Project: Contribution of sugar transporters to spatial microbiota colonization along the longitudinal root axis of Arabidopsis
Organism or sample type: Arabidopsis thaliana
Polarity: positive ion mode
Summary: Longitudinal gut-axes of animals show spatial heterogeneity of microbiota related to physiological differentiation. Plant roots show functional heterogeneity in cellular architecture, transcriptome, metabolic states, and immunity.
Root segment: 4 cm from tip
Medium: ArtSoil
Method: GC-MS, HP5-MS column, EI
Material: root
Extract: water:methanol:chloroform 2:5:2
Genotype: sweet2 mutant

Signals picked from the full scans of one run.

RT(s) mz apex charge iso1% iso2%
667 68.0 1.4e3 - - -
667 170.0 1.3e3 - - -
668 192.0 1.9e3 - - -
668 244.1 1.4e3 - - -
668 191.0 7.9e3 - - -
668 192.9 1.2e3 - - -
669 142.1 2.5e3 - - -
669 174.1 6.2e3 - - -
669 175.0 1.6e3 - - -
669 268.0 1.7e3 - - -
669 267.0 3.7e3 - - -
669 349.1 2.7e3 1 21 -
670 369.1 2.6e3 1 32 14
670 204.0 1.3e3 - - -
670 217.1 3.1e3 - - -
670 205.0 2.3e3 - - -
670 221.0 2.8e3 - - -
671 340.9 1.4e3 - - -
672 114.0 2.9e3 - - -
673 143.0 2.3e3 - - -
674 176.1 8.1e3 - - -
674 128.1 4.3e3 - - -
674 177.0 1.9e3 - - -
674 348.1 1.6e3 - - -
674 307.1 1.9e3 - - -
674 293.1 1.3e3 - - -
675 117.0 9.3e3 - - -
675 216.0 5.7e3 - - -
675 306.1 5.2e3 - - -
675 334.1 3.7e3 1 27 16
675 70.0 3.4e3 - - -
675 142.0 3.4e3 - - -
675 132.0 3.3e3 - - -
675 115.0 3.1e3 - - -
675 163.0 2.9e3 - - -
675 244.0 2.2e3 - - -
675 221.0 2.2e3 - - -
675 205.0 1.6e3 - - -
675 144.0 1.3e3 - - -
675 72.1 4.9e3 - - -
675 292.1 3.7e3 - - -
675 172.0 2.6e3 - - -
675 160.0 2.2e3 - - -
675 245.0 2.1e3 - - -
675 349.1 1.8e3 - - -
675 99.0 1.7e3 - - -
675 118.0 1.6e3 - - -
675 133.0 9.0e3 - - -
675 135.0 1.3e3 - - -
676 121.5 5.6e3 - - -
676 154.0 2.9e3 - - -
676 214.0 2.8e3 - - -
676 112.0 2.1e3 - - -
676 93.5 1.8e3 - - -
676 141.0 1.7e3 - - -
676 140.0 4.8e3 - - -
676 129.0 2.7e3 - - -
676 228.0 1.9e3 - - -
676 273.1 1.4e3 - - -
676 113.0 1.7e3 - - -
676 107.5 1.5e3 - - -
676 159.0 1.9e3 - - -
676 283.1 1.3e3 1 31 -
677 237.0 1.5e3 - - -
677 170.0 1.6e3 - - -
677 186.0 3.4e3 - - -
677 276.0 2.8e3 1 29 13
677 254.0 2.3e3 - - -
677 254.9 1.2e3 - - -
677 297.1 1.6e3 - - -
677 224.0 1.5e3 - - -
677 198.0 1.3e3 - - -
677 82.0 1.2e3 - - -
677 139.0 1.2e3 - - -
679 219.0 1.3e3 - - -
679 232.1 3.5e3 - - -
679 114.0 1.8e3 - - -
679 100.0 8.1e3 - - -
679 246.1 8.0e3 1 29 12
679 130.0 6.3e3 - - -
679 172.1 6.1e3 - - -
679 144.1 3.1e3 - - -
679 214.0 2.3e3 - - -
679 102.0 2.1e3 - - -
679 68.0 1.6e3 - - -
680 216.1 8.5e3 1 25 15
680 143.0 6.9e3 - - -
680 133.0 6.3e3 - - -
680 142.0 6.0e3 - - -
680 221.0 2.6e3 - - -
680 146.1 4.1e3 - - -
680 144.9 2.5e3 - - -
683 144.0 4.9e3 - - -
683 125.0 1.8e3 - - -
683 211.0 1.4e3 - - -
683 216.1 9.9e3 - - -
683 132.0 9.2e3 - - -
683 95.1 4.6e3 - - -
683 72.0 4.3e3 - - -
683 201.1 4.0e3 1 24 9
683 87.0 3.9e3 - - -
683 129.0 3.6e3 - - -
683 61.0 2.7e3 - - -
683 252.0 2.4e3 - - -
683 121.0 2.3e3 - - -
683 110.0 2.3e3 - - -
683 91.0 2.3e3 - - -
683 228.1 2.0e3 - - -
683 81.0 1.8e3 - - -
683 89.0 1.7e3 - - -
683 87.9 1.2e3 - - -
683 96.1 5.5e3 - - -
683 217.1 5.3e3 1 24 -
683 116.0 4.1e3 - - -
683 185.0 2.4e3 - - -
683 145.0 2.2e3 - - -
683 227.0 1.4e3 - - -
683 123.0 1.2e3 - - -
683 215.1 6.2e3 - - -
683 66.9 2.1e3 - - -
683 331.0 1.9e3 - - -
683 257.1 1.8e3 - - -
683 82.0 1.6e3 - - -
684 253.0 4.6e3 - - -
684 171.0 7.7e3 - - -
684 172.0 2.1e3 - - -
684 114.0 1.2e3 - - -
684 329.0 2.8e3 1 22 -
684 199.0 1.9e3 - - -
684 100.0 3.6e3 - - -
684 206.0 1.3e3 - - -
685 66.0 9.5e3 - - -
687 150.9 1.3e3 - - -
687 340.9 1.4e3 - - -
687 221.1 4.7e3 - - -
687 107.0 1.7e3 - - -
688 128.0 1.8e3 - - -
688 175.0 1.6e3 - - -
688 205.0 1.4e3 - - -
688 222.0 1.3e3 - - -
688 247.1 1.7e3 - - -
688 120.0 1.9e3 - - -
689 243.1 2.5e3 - - -
689 271.0 1.2e3 1 26 -
689 245.0 1.7e3 - - -
690 112.0 1.4e3 - - -
690 327.1 2.8e3 1 31 18
690 344.0 2.4e3 1 26 -
690 211.0 2.1e3 1 19 25
691 343.1 4.3e3 - - -
692 292.1 3.3e3 1 28 15
692 447.1 1.8e3 - - -
692 205.0 2.4e3 - - -
692 217.0 2.2e3 - - -
692 220.0 1.7e3 - - -
692 83.0 5.2e3 - - -
692 143.0 1.5e3 - - -
692 201.1 1.4e3 1 22 29
693 231.1 3.3e3 - - -
693 317.1 2.3e3 1 22 -
693 160.0 2.1e3 - - -
693 125.0 1.2e3 - - -
694 191.0 3.7e3 - - -
696 220.0 3.2e3 - - -
696 218.0 2.7e3 - - -
696 243.1 3.1e3 - - -
697 281.0 4.0e3 - - -
697 324.9 1.8e3 - - -
697 295.1 7.1e3 - - -
697 341.0 5.4e3 1 32 25
697 355.1 4.9e3 1 35 23
697 296.1 2.6e3 - - -
697 267.0 2.5e3 - - -
697 326.9 1.5e3 - - -
697 297.1 1.5e3 1 27 -
698 219.1 4.5e3 - - -
698 66.9 2.0e3 - - -
698 282.0 1.4e3 - - -
699 143.0 1.6e3 - - -
699 215.1 2.1e3 - - -
699 199.0 1.2e3 - - -
699 83.1 4.8e3 - - -
699 159.0 2.8e3 - - -
699 125.1 1.5e3 - - -
701 362.1 2.1e3 - - -
701 205.0 1.9e3 - - -
701 220.0 1.6e3 - - -
701 305.1 1.3e3 1 30 -
701 232.0 1.5e3 - - -
702 292.1 2.2e3 - - -
702 204.0 4.1e3 - - -
702 160.0 1.5e3 - - -
702 159.9 1.5e3 - - -
703 144.0 1.7e3 - - -
703 83.1 3.3e3 - - -
704 383.2 3.6e3 1 36 -
704 169.0 2.0e3 - - -
704 183.0 1.2e3 - - -
704 201.1 2.1e3 - - -
704 317.1 1.3e3 1 27 -
